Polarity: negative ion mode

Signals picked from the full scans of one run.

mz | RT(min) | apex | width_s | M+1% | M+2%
602.998 | 1.04 | 5.4e1 | 9 | - | -
503.157 | 1.08 | 3.8e1 | 5 | - | -
436.040 | 1.15 | 9.6e1 | 17 | - | -
142.998 | 1.20 | 4.7e1 | 13 | - | -
422.026 | 1.27 | 2.5e2 | 3 | 19 | -
337.079 | 1.34 | 7.4e1 | 5 | - | -
288.067 | 1.44 | 7.3e1 | 5 | - | -
360.994 | 1.44 | 4.3e1 | 5 | - | -
651.114 | 1.45 | 4.5e1 | 3 | - | -
254.079 | 1.45 | 1.2e2 | 6 | - | -
667.072 | 1.45 | 1.1e2 | 5 | 47 | -
143.045 | 1.45 | 7.2e1 | 7 | 13 | -
637.113 | 1.45 | 5.1e1 | 6 | - | -
179.046 | 1.45 | 5.0e1 | 10 | - | -
306.074 | 1.46 | 6.8e2 | 8 | 17 | 9
359.997 | 1.46 | 1.8e2 | 6 | - | -
666.071 | 1.46 | 1.5e2 | 7 | - | -
128.035 | 1.46 | 7.6e1 | 8 | - | -
330.035 | 1.46 | 4.9e1 | 6 | - | -
272.089 | 1.47 | 2.1e2 | 8 | - | -
210.088 | 1.47 | 6.7e1 | 6 | - | -
338.068 | 1.47 | 4.6e1 | 8 | - | -
457.957 | 1.51 | 5.4e1 | 8 | - | -
703.065 | 1.51 | 5.3e1 | 4 | - | -
1024.148 | 1.54 | 1.9e2 | 4 | 45 | 34
540.054 | 1.54 | 1.4e2 | 7 | 21 | -
137.010 | 1.54 | 4.5e1 | 21 | - | -
456.943 | 1.55 | 1.2e2 | 6 | - | -
1021.136 | 1.55 | 9.8e1 | 4 | 39 | -
428.952 | 1.55 | 5.8e1 | 14 | - | -
719.052 | 1.59 | 6.3e1 | 12 | - | -
565.047 | 1.59 | 4.2e1 | 4 | - | -
717.056 | 1.60 | 1.9e2 | 6 | - | -
767.975 | 1.60 | 3.9e1 | 5 | - | -
361.040 | 1.61 | 1.8e2 | 12 | - | -
508.909 | 1.61 | 4.2e1 | 8 | - | -
436.043 | 1.62 | 2.4e2 | 7 | 17 | -
758.017 | 1.62 | 6.5e1 | 13 | - | -
755.014 | 1.62 | 7.0e2 | 13 | - | -
1134.027 | 1.62 | 6.2e1 | 4 | 53 | 44
345.919 | 1.62 | 4.2e1 | 7 | - | -
692.014 | 1.62 | 3.8e1 | 5 | - | -
771.970 | 1.63 | 1.5e2 | 12 | - | -
868.946 | 1.63 | 5.8e1 | 12 | 60 | -
742.034 | 1.63 | 5.1e1 | 7 | - | -
759.010 | 1.63 | 5.1e1 | 8 | - | -
152.895 | 1.63 | 3.8e1 | 11 | - | -
456.948 | 1.64 | 1.3e2 | 13 | - | -
357.992 | 1.65 | 3.1e3 | 11 | - | -
248.848 | 1.65 | 8.4e1 | 14 | - | -
607.912 | 1.65 | 4.8e1 | 8 | - | -
867.946 | 1.66 | 4.7e1 | 12 | - | -
259.014 | 1.67 | 2.0e2 | 11 | - | -
756.018 | 1.67 | 1.9e2 | 13 | - | -
274.991 | 1.67 | 1.3e2 | 11 | - | -
772.979 | 1.67 | 8.9e1 | 12 | - | -
290.987 | 1.67 | 5.8e1 | 12 | - | -
359.022 | 1.67 | 1.6e3 | 13 | - | -
360.017 | 1.67 | 1.4e3 | 14 | - | -
769.971 | 1.67 | 5.7e2 | 12 | 28 | -
358.595 | 1.67 | 3.9e2 | 7 | - | -
1130.015 | 1.67 | 3.5e2 | 11 | 53 | 58
358.474 | 1.67 | 3.3e2 | 8 | - | -
741.025 | 1.67 | 2.3e2 | 12 | 26 | -
757.013 | 1.67 | 2.3e2 | 12 | - | -
1129.012 | 1.67 | 1.8e2 | 9 | - | -
1100.060 | 1.67 | 5.3e1 | 8 | - | -
241.002 | 1.67 | 4.3e1 | 9 | - | -
527.962 | 1.67 | 3.8e1 | 11 | - | -
437.988 | 1.68 | 2.5e2 | 11 | 16 | 21
717.063 | 1.68 | 2.4e2 | 12 | 29 | -
739.041 | 1.68 | 2.1e2 | 13 | 31 | -
690.016 | 1.68 | 1.8e2 | 12 | 27 | 23
161.986 | 1.68 | 1.6e2 | 12 | - | -
1134.013 | 1.68 | 8.6e1 | 5 | - | -
116.017 | 1.68 | 8.5e1 | 11 | - | -
227.023 | 1.68 | 4.6e1 | 7 | - | -
1100.074 | 1.68 | 4.2e1 | 7 | - | -
195.034 | 1.69 | 5.2e1 | 4 | - | -
637.104 | 1.69 | 5.0e1 | 11 | - | -
767.981 | 1.69 | 4.7e1 | 9 | - | -
762.116 | 1.69 | 3.9e1 | 11 | - | -
526.946 | 1.73 | 8.2e1 | 5 | - | -
362.025 | 1.73 | 6.2e1 | 2 | - | -
137.009 | 1.80 | 4.8e1 | 35 | - | -
330.122 | 1.84 | 9.6e1 | 3 | - | -
763.217 | 1.86 | 1.7e2 | 3 | 38 | -
611.142 | 1.89 | 2.5e2 | 4 | 23 | -
180.065 | 1.89 | 5.4e1 | 2 | - | -
513.146 | 1.90 | 1.2e2 | 5 | 26 | -
404.067 | 1.92 | 1.3e2 | 4 | - | -
779.199 | 1.92 | 4.5e1 | 4 | - | -
515.159 | 1.97 | 1.0e2 | 5 | - | -
645.189 | 1.97 | 7.8e1 | 3 | 26 | -
763.212 | 1.98 | 1.5e2 | 3 | - | -
450.054 | 2.00 | 6.8e2 | 3 | - | -
452.052 | 2.00 | 1.0e2 | 3 | - | -
295.103 | 2.00 | 8.4e1 | 3 | - | -
685.181 | 2.06 | 6.1e1 | 4 | 40 | -
358.023 | 2.19 | 5.4e1 | 7 | - | -
635.957 | 2.25 | 3.7e1 | 2 | - | -
785.048 | 2.26 | 9.4e1 | 3 | - | -
1546.106 | 2.27 | 7.6e1 | 3 | 95 | 60
1143.105 | 2.27 | 7.1e1 | 5 | - | -
1181.063 | 2.27 | 3.7e1 | 4 | - | -
745.087 | 2.27 | 4.5e3 | 4 | 24 | 23
451.996 | 2.27 | 4.4e3 | 4 | 12 | 15
373.020 | 2.27 | 3.7e3 | 3 | - | -
374.023 | 2.27 | 3.5e3 | 3 | 11 | -
825.047 | 2.27 | 1.4e3 | 3 | 31 | 30
372.326 | 2.27 | 1.3e3 | 3 | - | -
665.134 | 2.27 | 8.0e2 | 4 | - | -
1118.140 | 2.27 | 4.8e2 | 3 | 40 | 39
374.597 | 2.27 | 4.8e2 | 4 | - | -
373.261 | 2.27 | 4.7e2 | 3 | - | -
531.958 | 2.27 | 3.9e2 | 3 | 16 | -
241.002 | 2.27 | 2.8e2 | 4 | 12 | -
905.007 | 2.27 | 2.6e2 | 2 | 31 | -
373.609 | 2.27 | 2.6e2 | 3 | - | -
1198.103 | 2.27 | 2.1e2 | 3 | 46 | -
667.134 | 2.27 | 1.8e2 | 3 | - | -
534.101 | 2.27 | 1.6e2 | 4 | 22 | -
195.033 | 2.27 | 1.5e2 | 5 | - | -
209.992 | 2.27 | 1.4e2 | 4 | - | -
227.024 | 2.27 | 1.3e2 | 5 | - | -
320.959 | 2.27 | 1.3e2 | 3 | - | -
292.085 | 2.27 | 1.2e2 | 5 | - | -
878.965 | 2.27 | 1.1e2 | 4 | - | -
1135.173 | 2.27 | 1.1e2 | 3 | 48 | 40
877.960 | 2.27 | 1.0e2 | 3 | - | -
1545.125 | 2.27 | 9.7e1 | 4 | - | -
1215.125 | 2.27 | 7.6e1 | 3 | - | -
373.429 | 2.27 | 7.3e1 | 3 | - | -
1156.095 | 2.27 | 6.5e1 | 6 | - | -
470.014 | 2.27 | 6.2e1 | 4 | - | -
907.150 | 2.27 | 5.6e1 | 2 | - | -
1169.055 | 2.27 | 5.6e1 | 5 | - | -
870.104 | 2.27 | 4.9e1 | 4 | - | -
1572.150 | 2.27 | 4.7e1 | 3 | - | -
455.995 | 2.27 | 4.3e1 | 5 | - | -
1254.015 | 2.27 | 4.1e1 | 4 | - | -
762.129 | 2.27 | 3.8e1 | 4 | - | -
372.632 | 2.28 | 2.7e3 | 3 | - | -
372.488 | 2.28 | 2.5e3 | 4 | - | -
130.032 | 2.28 | 6.8e2 | 4 | 7 | 6
372.893 | 2.28 | 5.4e2 | 3 | - | -
274.990 | 2.28 | 3.1e2 | 5 | - | -
290.986 | 2.28 | 2.1e2 | 4 | - | -
749.092 | 2.28 | 1.2e2 | 4 | - | -
790.154 | 2.28 | 1.2e2 | 3 | - | -
614.053 | 2.28 | 8.7e1 | 4 | - | -
194.014 | 2.28 | 8.6e1 | 4 | - | -
1170.061 | 2.28 | 7.2e1 | 3 | - | -
1251.024 | 2.28 | 6.6e1 | 3 | 98 | -
145.050 | 2.28 | 4.2e1 | 4 | - | -
1626.054 | 2.28 | 3.9e1 | 4 | - | -
1172.060 | 2.29 | 1.0e3 | 5 | 56 | 54
1171.056 | 2.29 | 6.9e2 | 5 | - | -
259.012 | 2.29 | 5.7e2 | 4 | 12 | 8
895.975 | 2.29 | 9.8e1 | 5 | - | -
376.050 | 2.29 | 8.9e1 | 6 | - | -
1515.168 | 2.29 | 6.8e1 | 5 | - | -
1180.069 | 2.29 | 5.4e1 | 4 | - | -
1140.115 | 2.29 | 4.1e1 | 4 | - | -
1517.135 | 2.29 | 3.9e1 | 2 | - | -
798.001 | 2.31 | 1.0e3 | 6 | 30 | 26
769.055 | 2.31 | 3.7e2 | 6 | 31 | 25
767.075 | 2.31 | 2.9e2 | 6 | 29 | -
783.047 | 2.31 | 2.5e2 | 5 | 41 | 40
718.046 | 2.31 | 1.8e2 | 6 | 28 | 23
896.974 | 2.31 | 9.5e1 | 5 | 49 | 52
796.007 | 2.31 | 7.3e1 | 5 | - | -
793.994 | 2.31 | 4.3e1 | 3 | - | -
248.848 | 2.32 | 8.1e1 | 6 | - | -
635.947 | 2.32 | 4.0e1 | 3 | - | -
909.161 | 2.33 | 8.0e1 | 4 | - | -
470.955 | 2.34 | 1.6e2 | 5 | - | -
442.964 | 2.34 | 5.2e1 | 4 | - | -
137.009 | 2.38 | 5.3e1 | 37 | - | -
418.087 | 2.38 | 1.7e2 | 4 | - | -
464.069 | 2.39 | 9.4e2 | 3 | 19 | 16
224.056 | 2.41 | 1.3e2 | 3 | - | -
341.079 | 2.44 | 1.8e3 | 3 | - | -
342.095 | 2.44 | 4.0e2 | 3 | - | -
736.099 | 2.44 | 3.1e2 | 2 | 65 | -
343.092 | 2.44 | 1.9e2 | 2 | 14 | -
440.006 | 2.44 | 1.0e2 | 4 | - | -
767.058 | 2.44 | 4.4e1 | 4 | - | -
357.084 | 2.45 | 1.5e2 | 3 | - | -
395.009 | 2.45 | 9.9e1 | 2 | - | -
309.116 | 2.51 | 5.1e2 | 3 | 18 | -
432.000 | 2.55 | 5.8e1 | 3 | - | -
164.070 | 2.57 | 8.6e1 | 3 | - | -
147.046 | 2.57 | 4.1e1 | 3 | - | -
338.086 | 2.58 | 1.0e2 | 3 | - | -
464.058 | 2.58 | 3.7e1 | 3 | - | -
406.026 | 2.59 | 6.1e2 | 3 | - | -
463.046 | 2.59 | 1.9e2 | 3 | - | -
479.041 | 2.59 | 1.7e2 | 3 | - | -
408.027 | 2.59 | 1.0e2 | 3 | - | -
